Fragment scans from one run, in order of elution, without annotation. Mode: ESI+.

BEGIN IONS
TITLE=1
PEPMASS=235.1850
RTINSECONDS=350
71.063 17
91.056 9
95.088 10
105.071 10
119.084 7
136.113 100
136.123 24
137.119 13
153.139 62
175.120 5
END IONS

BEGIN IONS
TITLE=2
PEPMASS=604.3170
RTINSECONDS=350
604.279 1
604.334 100
604.391 1
END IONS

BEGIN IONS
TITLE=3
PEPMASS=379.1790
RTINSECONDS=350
112.117 14
193.085 100
194.093 14
251.127 64
291.168 23
317.210 19
321.169 18
343.188 17
361.209 24
379.175 85
END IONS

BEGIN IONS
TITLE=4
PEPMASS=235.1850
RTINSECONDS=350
71.059 15
71.064 4
79.061 5
107.088 4
136.112 100
136.123 20
137.113 7
137.122 5
153.141 51
161.106 4
END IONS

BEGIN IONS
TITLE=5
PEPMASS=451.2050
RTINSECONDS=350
129.065 52
164.113 49
207.106 57
235.097 74
319.160 57
363.210 100
391.204 63
393.223 85
433.215 83
434.241 61
END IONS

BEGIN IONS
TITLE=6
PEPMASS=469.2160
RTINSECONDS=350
126.134 45
223.094 83
225.076 39
251.129 57
253.143 39
272.073 47
337.162 43
338.213 50
351.221 67
469.212 100
END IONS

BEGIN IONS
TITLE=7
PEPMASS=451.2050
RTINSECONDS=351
123.082 90
207.072 100
221.122 87
252.140 84
363.186 96
363.211 92
363.230 97
377.200 95
393.193 82
434.313 89
END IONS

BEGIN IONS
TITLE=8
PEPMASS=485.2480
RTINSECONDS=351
112.117 27
181.088 31
195.103 54
223.093 25
237.115 39
251.128 21
295.148 22
313.163 36
353.197 100
485.243 58
END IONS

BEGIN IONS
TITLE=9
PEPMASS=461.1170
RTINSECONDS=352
112.111 10
149.022 31
149.035 7
157.049 9
189.058 8
207.064 27
215.095 14
265.108 100
266.111 14
287.086 9
END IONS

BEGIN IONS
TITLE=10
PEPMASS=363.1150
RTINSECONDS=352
136.057 57
149.026 100
161.043 84
161.097 58
189.135 61
235.094 51
275.158 94
275.171 53
305.091 52
317.172 74
END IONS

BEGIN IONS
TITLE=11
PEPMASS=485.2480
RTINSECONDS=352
123.045 31
181.083 64
195.100 100
223.091 20
237.111 20
353.190 79
353.208 30
367.203 32
425.250 24
427.267 19
END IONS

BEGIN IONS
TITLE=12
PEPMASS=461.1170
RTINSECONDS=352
149.020 13
149.026 31
157.052 10
189.056 6
207.068 32
215.095 15
247.062 6
265.107 100
266.114 13
403.100 6
END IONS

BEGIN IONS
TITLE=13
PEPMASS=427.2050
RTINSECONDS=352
123.043 38
181.079 23
181.088 58
183.061 41
195.099 28
197.078 28
255.120 100
295.154 66
313.165 30
369.231 17
END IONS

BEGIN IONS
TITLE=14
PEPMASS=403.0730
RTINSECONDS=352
149.024 64
150.027 5
171.006 25
207.066 73
208.065 4
208.076 3
229.048 100
230.047 6
230.059 4
363.178 4
END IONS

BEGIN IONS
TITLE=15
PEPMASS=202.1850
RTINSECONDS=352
91.059 48
103.051 46
107.083 57
117.072 63
119.082 100
130.063 48
142.086 79
143.088 74
152.071 56
167.093 86
END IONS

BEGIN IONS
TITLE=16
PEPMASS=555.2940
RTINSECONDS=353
139.081 43
223.097 41
252.132 37
294.143 49
311.151 40
360.247 44
423.212 100
429.230 40
455.268 37
457.224 48
END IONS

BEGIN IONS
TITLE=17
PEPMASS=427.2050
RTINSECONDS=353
123.043 100
137.060 29
181.087 37
183.059 26
195.097 30
197.081 21
255.120 82
295.154 97
367.205 19
367.230 29
END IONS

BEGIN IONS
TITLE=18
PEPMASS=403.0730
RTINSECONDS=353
121.031 2
149.023 60
171.006 19
207.066 67
208.064 3
208.077 2
229.047 100
230.052 6
363.147 3
END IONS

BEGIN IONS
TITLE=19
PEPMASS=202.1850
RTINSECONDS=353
91.055 100
119.079 36
119.087 91
129.061 51
129.072 52
130.023 40
152.061 51
153.072 33
159.093 42
173.100 48
END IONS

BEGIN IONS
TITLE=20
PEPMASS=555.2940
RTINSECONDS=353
123.081 44
195.100 51
251.132 43
311.152 59
366.046 44
397.228 44
398.189 100
424.243 44
467.267 47
537.165 49
END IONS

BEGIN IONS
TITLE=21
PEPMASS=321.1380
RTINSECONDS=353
137.103 10
149.022 7
233.153 81
234.157 6
239.095 12
259.172 31
261.106 7
275.163 100
276.163 8
303.159 39
END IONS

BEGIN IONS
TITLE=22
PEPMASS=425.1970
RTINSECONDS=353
123.044 50
139.081 36
181.085 40
183.064 26
253.109 37
253.141 100
277.152 28
293.139 26
367.219 32
425.202 68
END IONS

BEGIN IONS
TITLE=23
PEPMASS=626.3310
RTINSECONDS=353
626.289 1
626.348 100
626.418 1
END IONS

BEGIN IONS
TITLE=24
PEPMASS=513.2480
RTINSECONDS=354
112.115 35
193.086 66
209.079 36
255.116 35
267.118 100
285.178 34
339.180 56
349.276 44
425.241 30
425.256 51
END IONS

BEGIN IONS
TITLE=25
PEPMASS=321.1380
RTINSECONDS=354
233.151 100
234.164 10
239.096 8
259.163 15
259.174 12
260.175 10
275.163 79
276.172 10
303.156 40
304.162 18
END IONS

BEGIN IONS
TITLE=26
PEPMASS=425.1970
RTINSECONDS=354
123.041 48
137.059 31
181.084 63
195.063 33
209.115 27
253.144 100
271.160 39
311.178 32
351.175 39
367.211 39
END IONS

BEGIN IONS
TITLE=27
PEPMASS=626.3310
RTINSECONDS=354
172.139 69
570.147 100
END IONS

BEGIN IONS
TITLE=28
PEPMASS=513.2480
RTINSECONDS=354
99.047 69
181.081 51
193.081 44
207.065 60
281.141 100
325.160 45
367.192 49
389.221 44
425.252 68
453.245 44
END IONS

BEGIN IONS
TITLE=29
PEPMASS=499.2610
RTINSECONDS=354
181.081 17
251.122 19
253.140 29
269.138 26
295.155 19
309.170 28
367.208 100
368.219 16
381.221 17
439.263 34
END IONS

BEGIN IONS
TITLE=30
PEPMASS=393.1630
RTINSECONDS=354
163.112 34
177.101 31
193.079 33
223.092 32
235.137 55
333.159 31
333.172 100
335.179 70
335.194 42
375.185 59
END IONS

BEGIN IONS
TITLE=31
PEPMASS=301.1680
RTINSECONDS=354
135.080 95
147.078 42
173.134 54
207.058 43
210.108 49
213.166 43
217.007 53
219.040 100
220.159 43
265.168 44
END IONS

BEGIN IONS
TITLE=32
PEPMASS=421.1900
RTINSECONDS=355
149.022 100
189.053 53
191.076 30
207.063 41
247.100 91
276.207 34
277.070 57
333.209 40
335.126 30
403.216 47
END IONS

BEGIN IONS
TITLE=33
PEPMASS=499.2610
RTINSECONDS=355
181.086 49
193.088 27
195.100 31
251.130 38
253.140 33
309.164 30
367.177 27
367.214 100
411.236 30
439.275 25
END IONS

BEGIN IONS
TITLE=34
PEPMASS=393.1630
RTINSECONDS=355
121.104 46
223.091 57
269.156 41
291.209 60
305.172 88
333.164 100
334.172 89
335.196 84
336.190 49
375.173 59
END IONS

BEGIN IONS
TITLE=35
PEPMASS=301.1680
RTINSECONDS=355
111.049 63
115.059 71
130.040 91
143.087 100
149.020 68
226.163 62
235.082 63
242.109 75
243.168 68
293.140 65
END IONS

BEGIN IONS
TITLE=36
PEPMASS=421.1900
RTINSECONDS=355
112.113 35
149.021 39
149.027 100
189.058 54
205.163 16
207.068 83
247.098 39
277.070 63
333.201 16
421.192 50
END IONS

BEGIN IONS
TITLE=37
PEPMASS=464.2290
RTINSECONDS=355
112.110 72
139.083 37
193.085 37
293.143 42
319.152 38
377.194 100
377.241 36
404.297 34
419.066 76
447.241 39
END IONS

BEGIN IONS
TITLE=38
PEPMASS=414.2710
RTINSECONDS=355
112.112 100
112.118 47
113.123 4
229.169 4
255.181 3
314.208 4
332.127 3
396.290 13
396.304 6
397.299 5
END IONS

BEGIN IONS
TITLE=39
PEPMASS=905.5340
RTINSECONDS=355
373.109 1
525.190 1
587.301 1
724.773 1
750.264 1
764.283 1
838.245 1
849.796 1
853.504 1
905.531 100
END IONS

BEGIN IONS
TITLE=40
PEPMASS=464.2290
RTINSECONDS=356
139.039 47
223.104 48
265.106 60
293.134 100
347.197 50
405.230 49
407.187 63
407.199 46
419.074 46
464.224 84
END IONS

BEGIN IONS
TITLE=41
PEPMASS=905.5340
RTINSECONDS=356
255.109 4
416.142 4
548.288 5
564.156 4
572.957 7
627.332 6
686.376 4
789.785 4
876.823 4
905.524 100
END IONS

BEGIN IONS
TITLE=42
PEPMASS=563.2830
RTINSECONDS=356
112.116 100
126.131 41
165.118 67
207.077 39
229.055 41
263.146 44
282.215 87
321.167 48
463.862 78
546.302 41
END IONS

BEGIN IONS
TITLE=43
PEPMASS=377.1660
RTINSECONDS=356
123.083 30
182.058 36
205.078 59
205.087 100
275.171 40
319.144 37
319.163 44
359.184 40
359.199 55
377.161 32
END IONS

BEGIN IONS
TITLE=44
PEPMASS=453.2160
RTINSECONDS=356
112.115 100
193.098 59
223.092 63
267.167 65
289.224 53
309.165 58
321.169 98
351.220 60
393.221 62
395.203 75
END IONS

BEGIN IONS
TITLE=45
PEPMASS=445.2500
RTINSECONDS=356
114.092 53
123.081 31
139.071 40
197.114 25
313.199 100
327.218 76
340.280 33
385.255 59
385.269 36
386.256 31
END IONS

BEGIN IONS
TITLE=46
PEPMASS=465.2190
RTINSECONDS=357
157.055 51
204.980 61
229.049 55
317.027 53
343.268 56
407.193 75
407.208 78
425.091 100
425.124 57
448.257 47
END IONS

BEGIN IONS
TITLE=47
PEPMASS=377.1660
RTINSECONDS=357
163.078 100
163.087 75
205.083 81
205.098 74
263.122 76
275.160 89
289.176 77
317.135 95
319.156 79
359.185 93
END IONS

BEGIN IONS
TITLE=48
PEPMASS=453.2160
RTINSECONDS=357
123.043 83
153.045 56
235.134 78
249.107 73
253.144 61
267.127 57
321.165 95
393.180 100
393.200 74
436.310 63
END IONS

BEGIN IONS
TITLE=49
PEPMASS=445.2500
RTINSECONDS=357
105.078 27
114.097 32
123.079 31
139.077 85
197.113 42
253.148 27
255.159 47
284.916 36
313.199 100
329.208 33
END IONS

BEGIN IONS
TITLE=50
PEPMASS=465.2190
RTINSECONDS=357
149.035 100
209.081 88
223.097 67
265.104 69
351.168 94
407.195 89
447.205 69
447.233 70
447.257 86
448.249 69
END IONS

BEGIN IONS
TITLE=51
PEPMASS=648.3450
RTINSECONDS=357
444.094 100
END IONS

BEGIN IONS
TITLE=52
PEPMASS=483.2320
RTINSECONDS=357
123.086 28
181.088 39
219.142 30
220.185 24
237.111 37
295.159 29
351.180 68
353.198 30
423.233 36
483.233 100
END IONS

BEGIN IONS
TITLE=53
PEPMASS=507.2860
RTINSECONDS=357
121.067 57
178.102 63
183.101 66
198.133 60
207.069 66
307.125 63
337.134 67
362.180 53
449.271 79
463.204 100
END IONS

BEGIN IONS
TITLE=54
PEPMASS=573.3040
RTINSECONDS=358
179.108 51
181.083 37
195.099 55
211.097 41
311.181 56
313.159 60
367.213 46
368.224 41
441.246 75
485.288 100
END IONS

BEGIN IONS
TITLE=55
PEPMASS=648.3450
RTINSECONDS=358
155.084 69
207.077 100
356.189 57
367.178 58
537.394 67
586.283 77
END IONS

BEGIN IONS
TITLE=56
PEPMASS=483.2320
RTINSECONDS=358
237.113 99
251.128 50
253.140 62
311.144 71
311.185 74
351.175 100
352.187 83
363.089 47
365.200 61
423.237 57
END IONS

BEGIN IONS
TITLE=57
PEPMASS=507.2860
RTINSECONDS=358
121.069 100
149.035 97
237.125 74
241.129 65
248.171 65
394.183 60
429.322 85
447.201 69
489.301 77
489.340 75
END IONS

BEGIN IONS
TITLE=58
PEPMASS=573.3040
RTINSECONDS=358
112.112 100
139.071 63
149.025 52
209.084 60
253.149 52
311.185 71
325.183 65
434.208 57
441.245 85
499.258 61
END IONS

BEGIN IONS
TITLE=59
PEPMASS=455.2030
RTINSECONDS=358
112.111 100
123.046 51
255.119 64
309.172 53
323.152 79
367.207 49
367.244 72
437.231 53
437.252 88
438.366 69
END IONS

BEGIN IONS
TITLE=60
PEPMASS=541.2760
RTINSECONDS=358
117.068 10
123.047 10
133.089 12
195.098 10
295.156 19
409.216 19
442.243 11
466.299 11
524.318 13
541.281 100
END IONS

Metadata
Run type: blank
Dataset: CoverCrop RootExudates LCMS/MS DDA
Repository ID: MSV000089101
